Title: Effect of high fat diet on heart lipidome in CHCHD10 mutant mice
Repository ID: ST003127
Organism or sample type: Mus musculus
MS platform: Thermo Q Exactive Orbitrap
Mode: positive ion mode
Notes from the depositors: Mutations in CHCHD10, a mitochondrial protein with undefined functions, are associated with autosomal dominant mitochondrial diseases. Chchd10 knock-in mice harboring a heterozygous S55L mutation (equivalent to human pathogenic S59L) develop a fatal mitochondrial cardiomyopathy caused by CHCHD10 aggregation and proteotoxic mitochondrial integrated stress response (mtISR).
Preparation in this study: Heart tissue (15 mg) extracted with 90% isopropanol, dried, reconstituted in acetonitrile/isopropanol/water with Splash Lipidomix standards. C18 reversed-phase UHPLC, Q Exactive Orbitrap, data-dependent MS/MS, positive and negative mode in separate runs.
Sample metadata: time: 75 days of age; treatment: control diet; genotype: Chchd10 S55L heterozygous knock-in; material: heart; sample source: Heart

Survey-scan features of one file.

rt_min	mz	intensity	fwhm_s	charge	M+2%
18.14	792.5885	2.0e8	9	1	-
18.14	746.5086	9.2e6	7	1	-
18.16	754.5367	3.6e7	9	1	-
18.16	770.6036	3.4e7	9	1	10
18.18	724.5269	3.2e8	10	1	12
18.18	822.5986	2.2e7	10	1	-
18.20	840.5731	3.5e7	10	1	19
18.20	756.5489	1.5e7	9	1	-
18.20	772.5254	6.9e6	10	1	-
18.22	734.5685	1.9e9	9	1	12
18.25	750.5421	2.7e8	10	1	12
18.25	798.5989	3.5e7	9	1	14
18.25	864.5723	7.8e6	9	-	-
18.27	782.5656	2.1e7	10	1	-
18.27	865.5779	1.3e7	11	1	14
18.29	760.5839	4.5e9	11	1	13
18.29	605.5495	2.5e7	10	1	14
18.29	882.6055	1.6e7	9	1	17
18.31	731.6053	2.2e8	10	1	13
18.31	513.5366	6.3e7	11	1	8
18.31	531.5471	4.0e7	11	1	8
18.35	821.6226	9.3e6	18	-	-
18.39	810.5993	5.2e9	13	1	15
18.39	832.5801	1.8e7	10	1	-
18.41	820.6190	1.7e7	18	-	-
18.43	810.6791	3.1e7	13	1	-
18.45	794.6037	5.1e7	13	1	-
18.47	836.6142	4.6e8	11	1	17
18.47	730.5374	2.1e7	9	1	11
18.47	862.6308	6.8e6	15	1	-
18.50	818.5674	3.1e7	11	1	22
18.50	783.6368	8.2e6	11	1	-
18.52	792.5525	2.2e9	10	1	15
18.52	757.6208	2.8e8	8	1	12
18.52	700.5265	5.3e7	9	1	12
18.52	752.5579	4.0e7	10	1	13
18.52	768.5527	3.5e7	14	-	-
18.52	651.5341	3.3e7	10	1	12
18.52	770.6039	6.7e6	9	1	-
18.54	762.5427	2.1e7	9	1	16
18.54	814.5336	1.7e7	9	1	-
18.54	778.5730	1.7e7	9	1	-
18.56	790.5580	2.8e7	11	1	-
18.56	792.4909	7.3e6	10	-	-
18.58	813.6120	1.5e8	23	1	5
18.58	726.5425	3.7e7	9	1	-
18.62	818.6042	1.7e7	14	1	-
18.64	605.5489	7.2e6	14	-	-
18.68	786.5996	8.7e9	13	1	13
18.71	786.5406	4.2e7	13	1	22
18.75	848.6149	5.6e7	11	1	15
18.75	808.5798	3.3e7	16	1	-
18.75	780.5511	1.3e7	9	1	-
18.77	750.5423	2.0e8	9	1	13
18.79	692.5208	9.7e6	8	1	15
18.83	776.5580	5.3e7	10	1	-
18.85	824.6144	3.5e7	9	-	-
18.87	718.5371	1.8e8	10	1	10
18.87	862.6300	1.6e8	9	1	18
18.87	577.5196	6.9e6	9	1	-
18.90	796.6193	6.2e7	10	1	17
18.90	627.5337	4.2e7	10	1	10
18.90	820.6194	2.6e7	13	1	-
18.90	790.5314	1.9e7	15	1	-
18.92	768.5528	2.4e9	10	1	13
18.92	836.6144	1.4e9	10	1	17
18.92	733.6206	1.7e7	11	1	12
18.96	794.5678	1.3e8	11	1	15
18.96	738.5431	6.7e6	10	1	-
18.98	748.5838	2.3e7	10	1	13
19.02	812.6147	2.2e9	11	1	15
19.02	718.5732	5.6e7	11	1	-
19.06	774.5993	2.5e8	10	1	12
19.06	744.5883	1.6e8	10	1	-
19.08	794.6045	2.8e7	11	1	-
19.10	745.6200	9.3e7	10	1	12
19.11	824.6141	2.2e8	9	1	14
19.11	770.6047	1.4e7	22	1	-
19.13	850.6298	1.7e7	11	1	19
19.13	766.5346	1.6e7	14	1	-
19.15	603.5345	3.2e7	10	1	12
19.17	744.5532	1.3e9	10	1	12
19.17	520.5084	1.9e7	10	1	6
19.17	802.5736	8.7e6	11	1	23
19.19	538.5190	1.2e7	10	1	9
19.21	806.5679	4.9e7	10	1	19
19.23	776.5576	5.8e8	9	1	16
19.23	720.5892	1.6e8	10	1	12
19.23	752.5573	1.4e8	10	1	-
19.23	771.6365	7.6e7	10	1	11
19.23	658.5391	6.8e6	7	1	-
19.23	582.5086	6.5e6	9	1	-
19.25	746.6044	2.2e8	11	1	13
19.25	798.5389	1.0e7	10	1	-
19.31	796.6195	4.4e7	10	1	14
19.33	800.6147	6.3e8	10	1	14
19.33	822.6353	1.3e7	12	1	-
19.33	860.6123	6.2e6	9	1	-
19.34	838.6300	6.9e8	10	1	16
19.34	610.1833	2.4e7	9	1	39
19.34	822.5947	9.0e6	9	1	-
19.34	546.5239	7.4e6	9	1	5
19.34	564.5340	6.1e6	10	1	-
19.36	862.6298	1.1e8	12	1	-
19.38	820.5834	2.0e7	10	1	-
19.40	766.6103	6.5e6	10	1	16
19.42	794.5681	9.3e8	9	1	15
19.42	816.5496	1.8e7	12	1	16
19.42	653.5494	1.2e7	10	1	16
19.44	754.5699	3.9e7	16	1	11
19.44	608.5242	1.2e7	16	-	-
19.46	780.5856	1.5e7	16	1	-
19.48	770.5683	1.8e8	10	1	12
19.48	864.6428	3.2e7	18	1	15
19.54	732.5525	1.1e7	9	1	-
19.54	820.6196	1.1e7	9	1	-
19.56	782.5681	5.3e7	8	1	17
19.56	850.6297	3.8e7	8	1	17
19.56	634.5395	3.5e7	7	1	10
19.56	772.6201	2.0e7	8	1	11
19.56	676.5260	1.0e7	8	1	11
19.58	663.4524	1.6e8	8	1	10
19.58	764.5726	7.6e7	7	1	16
19.58	750.5583	3.2e7	7	1	-
19.58	680.4790	2.9e7	8	1	13
19.58	1187.7487	2.0e7	21	1	26
19.58	599.5028	1.1e7	10	1	12
19.58	774.5422	6.6e6	7	1	-
19.59	762.5995	5.3e8	8	1	12
19.59	752.5578	2.3e8	9	1	-
19.59	702.5420	6.5e7	9	1	-
19.59	1169.7362	6.1e6	9	1	-
19.61	826.6295	3.9e7	9	1	16
19.61	779.5769	2.9e7	20	-	-
19.67	788.6150	4.7e9	13	1	14
19.71	788.6761	1.9e7	13	1	-
19.73	781.6215	7.4e6	13	1	-
19.75	759.6363	6.8e8	10	1	12
19.77	811.6664	1.7e8	13	1	14
19.77	536.6120	1.3e7	10	1	-
19.77	704.5571	1.3e7	9	1	11
19.81	796.5829	1.2e8	10	1	15
19.81	758.5683	2.9e7	10	1	-
19.82	820.5827	3.5e7	9	1	19
19.84	770.5685	3.7e7	9	1	-
19.84	781.5909	6.8e6	10	1	-
19.86	785.6521	3.2e8	9	1	14
19.86	728.5576	6.1e7	9	1	14
19.86	798.6352	1.1e7	10	1	-
19.86	515.4123	6.8e6	9	1	-
19.86	660.5554	6.0e6	9	1	-
19.88	658.5393	1.6e7	9	1	-
19.90	537.5347	1.8e8	9	1	6
19.90	638.6548	4.5e7	9	1	10
19.90	624.6394	1.5e7	9	1	10
19.92	814.6301	7.3e8	16	1	15
19.92	684.5549	1.1e7	10	1	13
19.92	807.6339	8.8e6	13	1	13
19.94	836.6125	3.0e7	14	1	-
19.94	852.6457	1.2e7	10	1	16
20.02	808.5833	1.6e7	9	1	-
20.02	800.5556	6.1e6	8	1	-
20.04	778.5735	6.7e7	10	1	-
20.06	720.5530	1.9e7	9	1	12
20.11	746.5684	3.4e8	10	1	12
20.11	768.5509	2.4e7	14	-	-
20.11	605.5504	9.4e6	10	1	10
20.13	864.6457	3.8e7	9	1	-
20.13	796.5834	3.7e7	10	1	15
20.13	754.5732	1.5e7	12	1	-
20.13	1189.7639	9.1e6	20	1	32
20.15	831.6931	1.8e7	8	1	15
20.15	824.6510	7.7e6	10	1	11
20.19	761.6513	2.7e7	9	1	12
20.19	776.6151	2.1e7	8	1	23
20.21	840.6456	9.5e7	10	1	16
20.23	684.2019	6.5e7	8	1	46
20.25	802.6302	2.3e8	12	1	14
20.25	634.5396	1.9e7	10	1	11
20.25	746.6032	1.1e7	10	1	-
20.25	824.6119	9.1e6	10	1	-
20.25	772.6201	8.2e6	13	-	-
20.29	660.5552	3.3e7	9	1	11
20.29	584.5241	2.0e7	9	1	10
20.29	589.4794	8.2e6	9	1	8
20.29	549.4870	6.2e6	9	1	9
20.31	773.6520	2.1e8	11	1	13
20.31	795.6338	1.2e7	12	1	13
20.33	772.5846	3.8e7	12	1	9
20.33	686.5708	1.1e7	16	1	15
20.39	804.5884	2.9e7	9	1	-
20.40	799.6673	1.3e8	9	1	14
20.40	780.5891	4.5e7	9	1	-
20.40	748.6205	4.4e7	9	1	12
20.40	828.6460	1.4e7	26	1	17
20.42	821.6491	1.1e7	9	1	13
20.42	802.5734	6.6e6	9	1	-
20.46	866.6617	1.2e7	11	1	-
20.46	774.6357	1.1e7	8	1	17
20.48	631.4691	1.2e7	11	1	13
